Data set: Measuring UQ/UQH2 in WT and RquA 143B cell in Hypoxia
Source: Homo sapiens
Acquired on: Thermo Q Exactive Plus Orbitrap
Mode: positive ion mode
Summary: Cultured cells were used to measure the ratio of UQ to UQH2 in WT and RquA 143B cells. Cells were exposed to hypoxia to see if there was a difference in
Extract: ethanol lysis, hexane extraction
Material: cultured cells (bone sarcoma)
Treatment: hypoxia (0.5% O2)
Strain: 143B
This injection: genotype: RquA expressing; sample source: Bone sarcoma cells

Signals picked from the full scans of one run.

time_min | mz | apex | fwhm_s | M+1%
4.63 | 796.707 | 1.1e5 | 2 | -
4.63 | 837.707 | 4.3e4 | 1 | -
4.63 | 725.509 | 7.8e4 | 3 | -
4.63 | 821.607 | 7.7e4 | 1 | -
4.63 | 676.608 | 6.1e4 | 2 | 54
4.63 | 832.674 | 3.6e4 | 1 | -
4.63 | 946.751 | 3.5e4 | 2 | -
4.63 | 764.528 | 1.7e5 | 1 | -
4.63 | 605.617 | 6.0e4 | 1 | -
4.63 | 606.613 | 5.2e4 | 7 | -
4.64 | 920.721 | 5.0e4 | 2 | -
4.64 | 826.666 | 4.8e4 | 3 | -
4.64 | 711.519 | 1.4e5 | 5 | -
4.64 | 833.578 | 7.2e4 | 2 | -
4.64 | 893.696 | 6.3e4 | 12 | -
4.64 | 838.606 | 6.0e4 | 2 | -
4.64 | 840.728 | 5.2e4 | 2 | -
4.64 | 608.581 | 5.1e4 | 6 | -
4.64 | 643.656 | 3.6e4 | 3 | -
4.64 | 721.499 | 8.0e4 | 4 | -
4.64 | 839.714 | 5.7e4 | 4 | -
4.64 | 804.588 | 5.6e4 | 2 | -
4.64 | 629.547 | 4.0e4 | 2 | -
4.64 | 819.609 | 4.1e4 | 1 | -
4.65 | 803.659 | 6.0e4 | 3 | -
4.65 | 662.953 | 4.1e4 | 2 | -
4.65 | 603.537 | 5.1e4 | 1 | -
4.65 | 815.644 | 1.7e5 | 1 | -
4.65 | 600.608 | 1.3e5 | 6 | -
4.65 | 776.641 | 1.2e5 | 1 | -
4.65 | 767.560 | 1.1e5 | 2 | -
4.65 | 664.156 | 8.9e4 | 3 | -
4.65 | 864.652 | 8.5e4 | 2 | -
4.65 | 808.410 | 8.3e4 | 3 | -
4.65 | 862.643 | 8.0e4 | 2 | -
4.65 | 791.621 | 7.3e4 | 3 | -
4.65 | 781.570 | 6.5e4 | 1 | -
4.65 | 753.952 | 6.0e4 | 1 | -
4.65 | 603.532 | 5.9e4 | 2 | -
4.65 | 691.419 | 5.3e4 | 2 | 124
4.65 | 662.902 | 4.9e4 | 1 | -
4.65 | 663.087 | 9.4e4 | 2 | 62
4.65 | 633.412 | 4.9e4 | 2 | -
4.65 | 647.425 | 4.7e4 | 2 | -
4.66 | 663.153 | 1.7e5 | 3 | -
4.66 | 920.729 | 5.0e4 | 1 | -
4.66 | 849.665 | 4.7e4 | 2 | -
4.66 | 680.237 | 8.5e4 | 3 | -
4.66 | 825.653 | 8.2e4 | 1 | -
4.66 | 817.655 | 7.3e4 | 1 | -
4.66 | 832.561 | 6.6e4 | 3 | -
4.66 | 818.615 | 5.7e4 | 2 | -
4.66 | 721.592 | 1.1e5 | 3 | -
4.66 | 818.600 | 5.5e4 | 2 | -
4.66 | 648.431 | 5.5e4 | 3 | -
4.66 | 806.406 | 1.1e5 | 3 | 76
4.66 | 647.431 | 4.1e4 | 1 | -
4.66 | 653.663 | 3.9e4 | 1 | -
4.66 | 760.470 | 3.5e4 | 1 | -
4.67 | 642.649 | 5.2e4 | 2 | -
4.67 | 642.659 | 7.0e4 | 7 | -
4.67 | 602.612 | 6.7e4 | 1 | -
4.67 | 833.587 | 8.4e4 | 1 | -
4.68 | 618.621 | 6.5e4 | 6 | -
4.68 | 617.634 | 5.9e4 | 2 | -
4.68 | 660.667 | 3.9e4 | 3 | 46
4.68 | 605.605 | 5.0e4 | 1 | -
4.68 | 637.539 | 4.6e4 | 2 | -
4.68 | 854.683 | 3.8e4 | 1 | -
4.68 | 638.623 | 3.7e4 | 1 | -
4.69 | 760.215 | 7.0e4 | 2 | 74
4.69 | 890.685 | 3.7e4 | 1 | -
4.70 | 807.584 | 5.8e4 | 3 | -
4.70 | 604.527 | 4.4e4 | 1 | -
4.70 | 946.730 | 3.5e4 | 1 | -
4.70 | 801.659 | 8.6e4 | 2 | -
4.70 | 861.697 | 7.2e4 | 3 | -
4.70 | 777.670 | 4.9e4 | 1 | -
4.70 | 838.698 | 1.3e5 | 2 | -
4.70 | 643.525 | 1.3e5 | 1 | 61
4.70 | 832.672 | 6.7e4 | 4 | -
4.70 | 619.523 | 4.7e4 | 4 | -
4.71 | 817.648 | 1.3e5 | 2 | -
4.71 | 693.559 | 6.5e4 | 4 | -
4.71 | 804.574 | 1.3e5 | 5 | -
4.71 | 638.561 | 1.2e5 | 2 | 41
4.71 | 655.561 | 1.2e5 | 2 | -
4.71 | 658.647 | 5.0e4 | 3 | -
4.71 | 868.688 | 4.9e4 | 1 | -
4.71 | 947.747 | 3.9e4 | 3 | -
4.71 | 623.500 | 3.6e4 | 1 | -
4.71 | 750.630 | 8.1e4 | 3 | -
4.71 | 920.714 | 7.1e4 | 3 | -
4.71 | 921.733 | 5.8e4 | 3 | -
4.71 | 891.691 | 5.2e4 | 2 | -
4.71 | 637.550 | 5.1e4 | 2 | -
4.71 | 656.584 | 9.0e4 | 2 | -
4.71 | 846.650 | 8.1e4 | 3 | -
4.71 | 635.617 | 7.7e4 | 2 | -
4.71 | 839.643 | 6.3e4 | 1 | -
4.71 | 894.694 | 6.2e4 | 3 | -
4.71 | 677.553 | 5.4e4 | 1 | -
4.71 | 918.696 | 4.0e4 | 4 | -
4.72 | 825.657 | 1.6e5 | 3 | -
4.72 | 803.667 | 1.2e5 | 3 | -
4.72 | 853.681 | 9.0e4 | 4 | -
4.72 | 805.586 | 8.3e4 | 4 | -
4.72 | 865.656 | 8.0e4 | 4 | -
4.72 | 846.634 | 7.3e4 | 2 | -
4.72 | 897.715 | 5.7e4 | 3 | 44
4.72 | 673.626 | 3.9e4 | 1 | -
4.72 | 844.679 | 1.7e5 | 3 | 54
4.72 | 692.557 | 1.6e5 | 4 | -
4.72 | 779.575 | 1.5e5 | 3 | -
4.72 | 767.572 | 1.5e5 | 7 | -
4.72 | 666.640 | 1.4e5 | 2 | 48
4.72 | 755.556 | 1.4e5 | 4 | -
4.72 | 842.668 | 1.3e5 | 3 | 54
4.72 | 781.561 | 1.3e5 | 6 | -
4.72 | 818.592 | 1.1e5 | 6 | 52
4.72 | 801.652 | 1.1e5 | 3 | -
4.72 | 828.680 | 1.1e5 | 3 | 56
4.72 | 839.619 | 7.4e4 | 2 | -
4.72 | 854.701 | 6.7e4 | 3 | 46
4.72 | 722.602 | 6.3e4 | 3 | -
4.72 | 730.568 | 6.0e4 | 2 | -
4.72 | 760.468 | 5.9e4 | 3 | 36
4.72 | 946.722 | 4.9e4 | 3 | -
4.72 | 895.709 | 4.6e4 | 2 | -
4.72 | 841.650 | 4.5e4 | 1 | -
4.72 | 674.608 | 4.3e4 | 2 | -
4.72 | 717.554 | 4.1e4 | 6 | -
4.72 | 705.593 | 1.6e5 | 3 | -
4.72 | 827.720 | 1.0e5 | 3 | -
4.72 | 654.621 | 6.9e4 | 2 | -
4.72 | 889.686 | 5.6e4 | 5 | -
4.72 | 878.701 | 4.4e4 | 4 | 67
4.72 | 838.639 | 1.5e5 | 2 | -
4.72 | 690.533 | 1.3e5 | 3 | 47
4.72 | 672.625 | 9.1e4 | 4 | -
4.72 | 896.711 | 8.2e4 | 3 | -
4.72 | 684.567 | 7.0e4 | 3 | 60
4.72 | 729.526 | 6.0e4 | 9 | -
4.72 | 702.538 | 3.9e4 | 4 | -
4.72 | 864.655 | 1.8e5 | 4 | -
4.72 | 806.558 | 1.6e5 | 5 | 55
4.72 | 756.550 | 1.5e5 | 7 | -
4.72 | 862.620 | 1.2e5 | 3 | -
4.72 | 840.638 | 9.5e4 | 3 | -
4.72 | 738.534 | 9.2e4 | 2 | -
4.72 | 866.666 | 9.2e4 | 4 | 64
4.72 | 890.673 | 7.1e4 | 4 | -
4.72 | 740.555 | 6.8e4 | 5 | 54
4.72 | 847.641 | 5.5e4 | 3 | -
4.72 | 891.705 | 5.4e4 | 12 | -
4.72 | 686.555 | 4.2e4 | 2 | -
4.72 | 724.523 | 4.1e4 | 3 | -
4.72 | 972.742 | 4.1e4 | 4 | -
4.72 | 764.633 | 3.9e4 | 2 | -
4.72 | 725.549 | 3.8e4 | 3 | -
4.72 | 633.484 | 3.7e4 | 3 | -
4.72 | 922.733 | 3.5e4 | 3 | -
4.72 | 788.909 | 3.5e4 | 23 | -
4.73 | 863.661 | 1.3e5 | 2 | -
4.73 | 644.590 | 9.7e4 | 2 | -
4.73 | 694.611 | 4.7e4 | 3 | -
4.73 | 868.695 | 4.7e4 | 1 | -
4.73 | 711.526 | 3.7e4 | 4 | -
4.73 | 658.516 | 4.6e4 | 1 | 58
4.73 | 841.661 | 3.5e4 | 1 | -
4.74 | 608.587 | 8.4e4 | 3 | -
4.74 | 712.527 | 3.8e4 | 5 | 38
4.74 | 688.626 | 1.0e5 | 3 | 50
4.74 | 880.687 | 4.1e4 | 3 | 56
4.75 | 605.607 | 5.8e4 | 6 | -
4.76 | 699.544 | 6.2e4 | 2 | -
4.76 | 833.575 | 5.2e4 | 2 | -
4.76 | 920.693 | 4.8e4 | 1 | -
4.76 | 617.642 | 4.6e4 | 2 | -
4.76 | 700.555 | 4.5e4 | 2 | -
4.76 | 617.551 | 4.7e4 | 1 | -
4.77 | 627.484 | 4.9e4 | 2 | -
4.77 | 660.669 | 4.8e4 | 3 | -
4.77 | 704.641 | 4.5e4 | 2 | -
4.77 | 667.483 | 4.2e4 | 3 | 32
4.78 | 674.621 | 4.8e4 | 4 | 38
4.78 | 739.563 | 4.1e4 | 1 | -
4.78 | 658.649 | 6.7e4 | 3 | -
4.78 | 624.611 | 4.8e4 | 5 | -
4.78 | 834.229 | 4.7e4 | 2 | 79
4.79 | 750.513 | 1.1e5 | 4 | -
4.79 | 815.641 | 1.2e5 | 2 | -
4.79 | 642.661 | 4.2e4 | 1 | 50
4.80 | 794.576 | 1.4e5 | 1 | -
4.80 | 815.617 | 1.2e5 | 2 | -
4.80 | 608.580 | 6.4e4 | 2 | -
4.80 | 920.681 | 4.8e4 | 3 | 61
4.81 | 682.608 | 4.1e4 | 4 | -
4.81 | 663.275 | 3.7e4 | 2 | -
4.81 | 704.568 | 3.8e4 | 1 | -
